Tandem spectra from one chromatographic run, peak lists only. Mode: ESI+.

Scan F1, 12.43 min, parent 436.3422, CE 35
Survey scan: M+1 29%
390.9911 999

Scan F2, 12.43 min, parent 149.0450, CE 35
121.0872 68
133.0111 999

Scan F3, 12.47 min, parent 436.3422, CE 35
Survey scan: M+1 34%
390.2618 98
390.9816 999

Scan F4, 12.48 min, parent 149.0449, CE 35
121.1597 66
131.0447 56
133.0141 999

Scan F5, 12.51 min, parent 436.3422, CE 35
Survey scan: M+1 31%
390.3971 147
391.1065 999
417.8969 38

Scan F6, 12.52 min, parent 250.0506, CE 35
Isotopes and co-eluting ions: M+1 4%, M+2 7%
192.9389 33
209.0215 999
227.0162 346
231.9356 70
233.9977 142
235.0229 52

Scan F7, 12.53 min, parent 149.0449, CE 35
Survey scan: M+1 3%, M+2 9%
93.0788 31
121.0663 65
133.0273 999

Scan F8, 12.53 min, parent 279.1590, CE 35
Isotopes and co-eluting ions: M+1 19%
149.1385 279
167.0583 190
201.1688 217
204.8711 999
206.9275 35
232.9773 34
235.1224 45
238.0531 340
261.0763 175

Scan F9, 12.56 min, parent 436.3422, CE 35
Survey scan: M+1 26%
390.2385 74
391.0073 999

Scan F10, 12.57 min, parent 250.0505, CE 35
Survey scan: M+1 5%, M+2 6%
209.0085 999
226.9382 302
231.9471 47
233.9869 124
234.9718 58

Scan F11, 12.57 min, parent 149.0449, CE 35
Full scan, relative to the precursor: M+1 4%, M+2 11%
133.0197 999

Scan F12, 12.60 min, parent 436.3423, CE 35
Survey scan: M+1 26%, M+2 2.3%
390.9903 999

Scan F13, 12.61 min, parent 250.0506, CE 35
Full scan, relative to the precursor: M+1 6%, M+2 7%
209.0563 999
226.9017 234
232.0227 71
233.9568 124
235.0157 52

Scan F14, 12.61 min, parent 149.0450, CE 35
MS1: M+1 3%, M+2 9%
121.0072 90
133.0375 999

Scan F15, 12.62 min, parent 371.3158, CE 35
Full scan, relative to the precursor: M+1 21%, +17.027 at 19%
111.0713 63
129.0359 514
147.1023 372
239.8780 46
240.8607 267
259.0212 999
311.1040 51
329.8257 66
334.8607 35
353.0705 106
355.0759 410
362.1642 30

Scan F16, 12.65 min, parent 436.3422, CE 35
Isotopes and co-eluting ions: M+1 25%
390.3256 190
391.0537 999

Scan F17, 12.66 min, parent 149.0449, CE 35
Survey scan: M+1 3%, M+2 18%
107.0611 41
121.1217 71
131.1181 33
132.9978 999

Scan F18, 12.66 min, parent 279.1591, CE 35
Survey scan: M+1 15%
149.0891 317
166.9259 230
201.1207 164
204.2456 134
204.8864 999
235.0522 61
237.2621 191
238.0117 610
251.3169 32
261.1638 263
263.0961 68
264.1533 43

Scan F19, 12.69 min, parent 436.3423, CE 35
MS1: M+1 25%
390.1235 51
391.0943 999

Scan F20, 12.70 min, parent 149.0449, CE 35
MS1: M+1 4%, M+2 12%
107.1019 54
121.0533 49
133.0199 999

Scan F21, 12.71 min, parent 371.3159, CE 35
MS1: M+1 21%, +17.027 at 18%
111.0809 106
129.0824 592
147.0444 550
240.8032 383
259.1038 999
311.2504 47
325.0555 34
329.8977 118
353.1961 80
354.6524 153
355.2555 220
361.9552 52

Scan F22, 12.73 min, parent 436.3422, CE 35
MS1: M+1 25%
390.4749 285
391.1365 999

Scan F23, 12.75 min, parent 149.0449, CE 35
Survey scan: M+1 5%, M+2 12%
121.1638 61
133.0250 999

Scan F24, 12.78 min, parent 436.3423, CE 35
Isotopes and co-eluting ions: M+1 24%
391.1526 999

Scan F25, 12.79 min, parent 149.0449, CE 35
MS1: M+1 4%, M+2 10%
107.0953 41
121.1567 64
131.0735 39
133.0210 999

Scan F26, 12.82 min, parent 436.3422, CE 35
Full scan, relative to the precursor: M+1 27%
390.8952 999

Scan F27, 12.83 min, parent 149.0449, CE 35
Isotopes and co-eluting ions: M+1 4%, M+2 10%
93.0643 33
107.0564 50
121.0927 53
131.0783 50
133.0062 999

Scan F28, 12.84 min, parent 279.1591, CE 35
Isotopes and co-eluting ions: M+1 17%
149.1479 315
167.0270 120
201.1865 175
203.0965 47
204.8751 999
221.0941 53
235.0407 43
237.8627 703
252.9104 31
261.1562 153

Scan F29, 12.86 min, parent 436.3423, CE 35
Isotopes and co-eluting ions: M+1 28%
390.4594 199
391.0696 999

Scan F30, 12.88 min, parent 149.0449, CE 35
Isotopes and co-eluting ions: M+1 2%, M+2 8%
107.1263 58
121.1215 80
131.0486 36
133.0194 999

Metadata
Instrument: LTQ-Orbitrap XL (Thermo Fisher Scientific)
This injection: blank injection
Project: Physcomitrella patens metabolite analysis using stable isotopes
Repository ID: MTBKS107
